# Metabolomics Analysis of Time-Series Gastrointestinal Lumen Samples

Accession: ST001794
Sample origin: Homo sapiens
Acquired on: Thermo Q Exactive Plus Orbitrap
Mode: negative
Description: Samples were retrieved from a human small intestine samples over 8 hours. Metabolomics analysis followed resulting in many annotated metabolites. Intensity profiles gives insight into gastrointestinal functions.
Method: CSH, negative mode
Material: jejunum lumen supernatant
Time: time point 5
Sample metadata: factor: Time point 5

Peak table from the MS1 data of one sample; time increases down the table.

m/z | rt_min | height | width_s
281.2476 | 6.27 | 1.6e5 | 2
394.2615 | 6.27 | 1.5e5 | 7
577.4133 | 6.27 | 1.3e5 | 3
370.2427 | 6.27 | 1.7e5 | 7
344.1342 | 6.27 | 1.4e5 | 8
208.9335 | 6.28 | 6.2e5 | 45
288.9077 | 6.28 | 2.6e5 | 20
334.1055 | 6.28 | 1.2e5 | 5
721.5472 | 6.28 | 1.0e5 | 4
139.0055 | 6.29 | 5.2e5 | 8
220.0190 | 6.29 | 1.9e5 | 6
393.2942 | 6.29 | 1.5e5 | 7
508.3477 | 6.29 | 1.3e5 | 6
264.0156 | 6.29 | 1.1e5 | 5
176.9479 | 6.30 | 2.7e5 | 37
155.9454 | 6.30 | 1.6e5 | 7
391.2721 | 6.30 | 6.8e4 | 11
368.2459 | 6.30 | 4.0e5 | 12
286.9109 | 6.30 | 3.8e5 | 46
449.3110 | 6.30 | 2.6e5 | 9
171.1013 | 6.30 | 1.3e5 | 8
882.5429 | 6.30 | 1.2e5 | 4
800.5406 | 6.31 | 4.4e5 | 4
211.2262 | 6.31 | 3.0e5 | 3
311.1676 | 6.31 | 2.0e5 | 11
492.3606 | 6.31 | 1.9e5 | 6
232.9780 | 6.31 | 1.8e5 | 8
483.3265 | 6.31 | 1.6e5 | 7
482.3314 | 6.31 | 1.5e5 | 6
786.5253 | 6.31 | 1.3e5 | 5
115.9191 | 6.31 | 1.3e5 | 2
445.3526 | 6.31 | 1.3e5 | 3
383.1738 | 6.31 | 1.0e5 | 4
445.2201 | 6.31 | 3.0e5 | 13
469.2643 | 6.31 | 2.0e5 | 15
439.2822 | 6.31 | 1.7e5 | 9
409.4037 | 6.31 | 1.5e5 | 5
210.9304 | 6.32 | 3.8e5 | 45
325.1832 | 6.32 | 1.8e5 | 10
213.0886 | 6.32 | 1.7e5 | 3
227.2006 | 6.32 | 1.2e5 | 3
156.9796 | 6.32 | 1.2e5 | 3
234.9198 | 6.33 | 2.5e5 | 48
135.0342 | 6.33 | 2.9e5 | 9
298.1290 | 6.34 | 1.7e5 | 4
116.9269 | 6.34 | 1.6e5 | 7
233.9230 | 6.34 | 1.5e5 | 4
507.3728 | 6.37 | 1.2e5 | 2
215.0810 | 6.37 | 9.7e4 | 6
600.5110 | 6.37 | 2.9e5 | 4
545.5374 | 6.37 | 2.9e5 | 3
642.5312 | 6.37 | 1.5e5 | 2
628.5465 | 6.38 | 1.5e5 | 2
624.5553 | 6.38 | 1.1e5 | 1
215.0814 | 6.39 | 1.5e5 | 1
236.9705 | 6.40 | 1.0e5 | 4
213.1360 | 6.40 | 1.4e5 | 3
137.0260 | 6.40 | 1.0e5 | 1
212.0515 | 6.41 | 2.6e5 | 4
262.0201 | 6.42 | 2.0e5 | 48
426.9321 | 6.42 | 1.2e5 | 2
213.0208 | 6.42 | 1.5e5 | 9
212.0483 | 6.43 | 1.7e5 | 9
116.0239 | 6.45 | 9.0e4 | 4
213.0220 | 6.46 | 1.4e5 | 7
137.0259 | 6.46 | 1.3e5 | 5
212.0959 | 6.47 | 2.4e5 | 17
292.9448 | 6.47 | 1.2e5 | 2
196.0237 | 6.47 | 1.0e5 | 3
201.0242 | 6.48 | 9.3e4 | 9
486.8989 | 6.49 | 9.5e4 | 7
409.2434 | 6.50 | 1.0e5 | 7
396.9295 | 6.51 | 1.4e5 | 3
232.9781 | 6.51 | 1.3e5 | 4
653.4903 | 6.51 | 9.6e4 | 2
226.0897 | 6.52 | 1.2e5 | 5
242.9844 | 6.52 | 1.0e5 | 3
119.0235 | 6.52 | 1.0e5 | 3
211.0661 | 6.52 | 9.5e4 | 4
393.2831 | 6.53 | 1.8e5 | 9
382.9141 | 6.53 | 1.1e5 | 2
212.1337 | 6.54 | 8.1e5 | 3
139.0054 | 6.54 | 3.8e5 | 8
135.0342 | 6.54 | 2.6e5 | 5
374.8937 | 6.54 | 1.0e5 | 2
118.9680 | 6.54 | 1.0e5 | 3
677.5352 | 6.54 | 8.9e4 | 4
391.2729 | 6.54 | 8.5e4 | 7
146.9644 | 6.55 | 1.2e5 | 2
212.0450 | 6.55 | 1.1e5 | 6
865.6350 | 6.55 | 1.0e5 | 1
300.9111 | 6.55 | 1.0e5 | 8
366.9924 | 6.55 | 9.8e4 | 6
211.2260 | 6.55 | 2.6e5 | 5
828.6554 | 6.55 | 1.3e5 | 2
220.0190 | 6.55 | 1.3e5 | 4
414.8860 | 6.55 | 9.1e4 | 15
141.0126 | 6.57 | 1.6e5 | 3
393.2944 | 6.57 | 1.4e5 | 3
218.9625 | 6.57 | 1.1e5 | 9
